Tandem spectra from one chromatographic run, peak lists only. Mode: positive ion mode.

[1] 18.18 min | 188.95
strong (>30%): 171.01 188.95
medium (5-30%): 118.32 130.23 142.15 144.15 169.01
weak (<5%): 55.84 56.84 65.74 83.60 91.53 97.53 98.52 103.43 107.43 117.32 119.32 120.29 126.29 128.23 143.14 143.15 146.96 155.08 159.07 172.02 172.03 172.99

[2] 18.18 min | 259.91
strong (>30%): 146.12 174.97 259.91
medium (5-30%): 71.74 104.42 128.23 130.23 147.13 175.97 176.97 185.91 187.92
weak (<5%): 115.33 117.32 148.12 158.05 158.06 165.10 188.92 259.94

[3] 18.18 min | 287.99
strong (>30%): 146.12 287.99
medium (5-30%): 89.56 91.45 110.39 116.35 118.32 120.33 129.22 131.23 132.20 135.22 143.16 147.12 155.25 156.09 158.09 159.05 174.97 185.92 186.91 187.44 187.92 188.92 200.88 212.88 219.83 262.91
weak (<5%): 86.62 92.52 119.34 133.20 198.86 204.88 222.92

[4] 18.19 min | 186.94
strong (>30%): 186.94
medium (5-30%): 55.84 83.63 97.53 104.39
weak (<5%): 51.85 56.72 57.84 64.73 65.75 81.51 81.64 90.52 92.52 116.32 117.32 120.29 130.14 131.14 142.15 143.15 144.12 144.13 156.08 167.01 169.01 173.00 183.93 184.94 186.77

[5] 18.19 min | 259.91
strong (>30%): 146.12 259.91
medium (5-30%): 104.42 118.32 129.24 147.12 174.97 176.97 187.92 190.91
weak (<5%): 91.53 133.20 134.20 161.02 162.02 169.99 173.97 185.92

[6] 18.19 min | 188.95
strong (>30%): 171.02 188.95
medium (5-30%): 91.53 117.32 118.32 143.15 169.01
weak (<5%): 51.84 55.84 65.74 83.63 89.53 97.53 102.42 114.32 115.33 116.32 122.19 130.21 131.22 132.12 144.18 145.15 152.13 153.11 161.06 170.01 172.02 175.00 188.90

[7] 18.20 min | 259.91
strong (>30%): 146.12 259.91
medium (5-30%): 57.84 91.54 118.32 119.32 128.23 133.20 147.12 148.12 174.94 174.97 187.92 199.92
weak (<5%): 77.64 115.33 129.23 130.23 137.18 143.16 159.05 161.02 169.99 213.85 221.89

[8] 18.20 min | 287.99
strong (>30%): 146.12 147.12 287.99
medium (5-30%): 69.74 71.70 71.74 81.63 86.62 91.46 97.53 101.46 119.34 130.23 133.20 153.02 169.03 174.97 175.97 176.97 186.92 187.92 201.90 222.92
weak (<5%): 91.53 147.56

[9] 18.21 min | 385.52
strong (>30%): 385.52
medium (5-30%): 57.84 59.82 74.69 93.53 119.17 120.31 242.89 258.94 310.07 319.09 385.64

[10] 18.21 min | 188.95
strong (>30%): 188.95
medium (5-30%): 91.53 97.53 116.32 118.32 125.30 145.15 171.02
weak (<5%): 55.85 67.73 68.73 69.73 83.63 89.53 90.53 106.42 107.43 127.24 129.23 143.14 143.16 144.15 153.11 154.08 169.01 172.01

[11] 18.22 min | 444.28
strong (>30%): 385.53 444.28
medium (5-30%): 65.68 71.72 80.63 81.52 101.33 125.30 144.15 156.95 197.94 237.85 243.68 367.53 386.54 398.74 442.27
weak (<5%): 191.90 444.25

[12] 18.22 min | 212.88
strong (>30%): 169.01 170.01 212.88
medium (5-30%): 81.51 83.49 115.34 117.88 128.23 130.21 142.15 155.07 168.00 174.97 197.90

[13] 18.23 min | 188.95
strong (>30%): 188.95
medium (5-30%): 89.53 130.23 144.15 171.02 172.01
weak (<5%): 55.84 57.84 69.74 83.63 84.62 90.54 91.53 92.53 97.53 98.52 107.43 118.32 125.30 143.16 153.11 153.63 155.07 169.01 170.01 179.03

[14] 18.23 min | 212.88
strong (>30%): 169.01 170.01 212.88
medium (5-30%): 81.51 120.32 144.15 168.01 173.02 178.53 197.90 198.90 212.91
weak (<5%): 103.35 171.01 197.78

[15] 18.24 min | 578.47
strong (>30%): 578.46
medium (5-30%): 81.51 86.62 165.03 184.85 212.90 216.69 222.66 244.67 246.67 265.00 274.86 279.94 446.25 470.13 518.77 578.54 578.56

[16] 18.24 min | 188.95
strong (>30%): 171.02 188.95
medium (5-30%): 55.84 67.74 91.53 97.53 115.33 118.32 125.30 143.15
weak (<5%): 69.74 77.64 78.63 79.64 86.58 93.53 120.29 124.33 128.29 132.12 144.12 145.16 155.07 170.01 172.01

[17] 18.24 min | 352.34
strong (>30%): 81.58 165.07 193.95
medium (5-30%): 81.51 89.54 91.46 94.48 122.29 123.28 123.30 137.25 149.06 150.12 164.06 166.06 216.84 226.71 313.18 352.35
weak (<5%): 191.94 194.95

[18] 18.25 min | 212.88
strong (>30%): 169.01 170.01 212.88
medium (5-30%): 95.53 144.16 145.15 168.07 171.01 197.90 212.92
weak (<5%): 67.06 77.53 136.14 148.12 168.00 168.70 198.90 212.90

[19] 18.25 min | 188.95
strong (>30%): 188.95
medium (5-30%): 118.32 144.15 171.02
weak (<5%): 69.72 81.51 83.60 83.63 90.54 91.53 92.53 97.53 100.48 107.43 115.33 116.28 132.12 142.15 142.21 143.15 144.17 145.05 145.15 156.07 161.04 169.01 172.02 172.71 185.93

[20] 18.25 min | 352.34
strong (>30%): 81.58 193.95
medium (5-30%): 61.75 94.48 95.47 99.44 101.43 123.29 136.20 150.13 156.95 165.07
weak (<5%): 81.51 81.54 91.45 97.42 99.38 99.47 108.38 131.25 158.95 166.06 194.95 210.90 237.85 295.10

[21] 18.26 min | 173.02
strong (>30%): 173.02
medium (5-30%): 67.74 104.42 144.14
weak (<5%): 51.85 71.70 77.64 79.64 84.58 86.62 88.52 89.58 91.53 94.52 106.42 109.43 118.32 129.23 145.14 155.11 156.11 169.01 171.02

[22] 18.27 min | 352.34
strong (>30%): 81.58 193.94
medium (5-30%): 81.51 91.46 94.48 95.48 97.53 101.44 108.38 109.38 111.37 117.34 122.28 123.26 129.28 135.18 136.20 139.20 150.12 154.08 158.95 165.07 209.90 288.82 313.18
weak (<5%): 117.95 156.95 194.95

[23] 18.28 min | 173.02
strong (>30%): 173.02
medium (5-30%): 67.74 109.43
weak (<5%): 53.85 55.84 57.81 68.73 77.64 85.59 86.59 94.53 105.40 110.42 118.32 119.34 128.23 128.29 131.14 131.89 143.14 144.15 145.16 159.08 172.94 173.16

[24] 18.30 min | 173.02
strong (>30%): 173.02
medium (5-30%): 67.74 72.69 77.64 104.42 106.42 109.43 124.76 143.14 144.14
weak (<5%): 55.85 81.56 91.38 91.52 91.53 95.53 101.43 103.43 103.45 144.15 157.07 171.02 173.08

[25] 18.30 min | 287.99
strong (>30%): 146.12 187.92 287.99
medium (5-30%): 63.70 91.45 92.53 101.40 105.41 111.82 116.34 130.23 147.13 172.02 174.06 174.97 175.04 182.98 186.91 240.78 242.83 287.95

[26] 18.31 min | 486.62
strong (>30%): 486.62
medium (5-30%): 74.67 83.49 87.56 91.53 133.25 156.95 157.14 193.94 206.83 282.96 439.10 473.56
weak (<5%): 83.63 153.09 158.09 166.06 176.75 188.96 248.76 276.64 282.68 292.73 313.16 314.16 357.19 359.21 486.85 487.00

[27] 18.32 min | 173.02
strong (>30%): 173.02
medium (5-30%): 51.85 55.84 59.81 67.74 68.73 77.64 79.64 91.53 103.43 105.40 106.42 107.41 117.32 118.32 130.24 131.22 144.14 144.15
weak (<5%): 139.06 143.14 145.14 157.07 158.07 171.02

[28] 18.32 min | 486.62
strong (>30%): 486.62
medium (5-30%): 55.84 95.49 99.52 133.25 146.12 158.95 182.96 185.99 298.90 313.15

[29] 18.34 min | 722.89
strong (>30%): 578.56 579.58
medium (5-30%): 55.84 56.84 57.84 69.74 70.73 71.74 81.64 83.63 84.63 95.53 97.53 109.43 158.95 211.86 265.00 340.31 580.61
weak (<5%): 67.74 93.53 121.34 133.24 155.02 158.04 179.93 191.02 309.18 310.89 365.06 375.13 463.49 576.51 579.54 581.63 581.66

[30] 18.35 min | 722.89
strong (>30%): 578.56 579.58
medium (5-30%): 55.85 56.84 67.74 69.74 70.74 81.64 83.63 85.63 93.53 95.53 97.53 112.39 121.33 129.13 133.25 162.91 196.83 238.97 265.00 280.04 281.05 385.62 580.61
weak (<5%): 139.26 149.17 151.18 156.08 204.80 282.06 339.30 387.17 452.81 468.11 576.49

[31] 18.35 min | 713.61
strong (>30%): 713.61
medium (5-30%): 67.74 81.51 82.63 91.46 97.53 109.38 134.16 143.02 149.14 165.04 165.07 172.84 174.94 183.94 197.87 210.87 226.70 284.74 363.09 376.59 377.61 394.67 548.96 663.46
weak (<5%): 92.20 97.35 164.06 232.65 242.67 396.24 507.78 510.69 515.13 600.22 650.97

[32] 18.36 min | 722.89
strong (>30%): 578.56 579.58
medium (5-30%): 55.85 57.84 67.74 69.74 70.73 81.63 81.64 82.63 83.63 91.54 93.53 95.53 97.53 109.43 135.25 280.04 294.75 309.17 580.62
weak (<5%): 68.67 135.14 156.96 265.01 339.30 389.33 402.70 407.90 416.48 470.15 505.08 576.51 581.56 594.06 708.45

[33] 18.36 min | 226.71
strong (>30%): 91.46
medium (5-30%): 83.63 99.37 101.37 123.30 134.24 145.17 145.99 158.96 185.49 193.96 194.93 202.94 203.94 220.93
weak (<5%): 97.53 163.90 164.73

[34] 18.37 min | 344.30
strong (>30%): 159.05 344.30
medium (5-30%): 81.64 83.49 83.61 89.54 116.32 130.23 132.20 133.19 139.11 144.12 158.05 159.07 160.05 162.03 172.00 172.98 173.00 176.94 185.96 199.92 230.91 255.83 316.15
weak (<5%): 101.39 144.15 174.97 182.94 188.92 344.05

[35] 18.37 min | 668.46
strong (>30%): 668.46
medium (5-30%): 91.46 193.94 230.83 403.71 506.62 525.58
weak (<5%): 158.95 164.06 182.86 233.86 280.68 359.01 412.91 464.51 472.08 501.74 520.35 526.59 666.49 666.59 666.61 668.38 668.42

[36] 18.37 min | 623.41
strong (>30%): 623.41
medium (5-30%): 85.60 118.33 185.99 480.80
weak (<5%): 81.51 97.35 135.14 144.15 163.97 238.98 241.86 241.94 246.87 286.04 302.46 397.77 448.85 482.83 483.78 486.62 487.25 500.00 569.18 589.65 623.50

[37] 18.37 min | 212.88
strong (>30%): 169.01 212.88
medium (5-30%): 93.52 142.15 144.15 155.07 167.00 170.01 197.90 198.90 212.85
weak (<5%): 181.98

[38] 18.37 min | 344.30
strong (>30%): 159.05 344.30
medium (5-30%): 83.49 120.29 130.23 158.05 160.05 171.99 174.96 185.95 186.95
weak (<5%): 71.70 85.63 86.62 91.53 111.32 121.28 143.15 144.12 148.58 157.09 167.02 173.96 187.92 222.91 254.86

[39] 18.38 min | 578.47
strong (>30%): 578.47
medium (5-30%): 57.84 81.63 194.92
weak (<5%): 72.72 83.64 91.45 93.53 101.52 110.39 116.34 123.34 165.12 175.97 181.83 183.02 222.91 223.72 224.70 226.71 226.92 234.65 265.00 372.40 394.64 406.65 513.04 543.77 550.82 578.39 578.51 578.56

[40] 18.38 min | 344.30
strong (>30%): 159.05 344.30
medium (5-30%): 68.69 130.23 144.12 158.05 185.95
weak (<5%): 78.60 83.49 91.45 97.53 116.32 120.29 128.24 131.21 139.11 143.02 145.12 155.07 157.01 160.05 162.02 172.00 172.05 172.85 174.90 174.97 175.97 183.94 186.95 187.92 241.84 243.90 271.89 274.83 326.19

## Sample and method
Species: Pseudomonas aeruginosa
Instrument: timsTOF Pro
Material: bacterial cell pellet
Medium: LB medium
Time: grown to OD600 about 2
Extract: methanol
Strain: isolate MHH16050
Method: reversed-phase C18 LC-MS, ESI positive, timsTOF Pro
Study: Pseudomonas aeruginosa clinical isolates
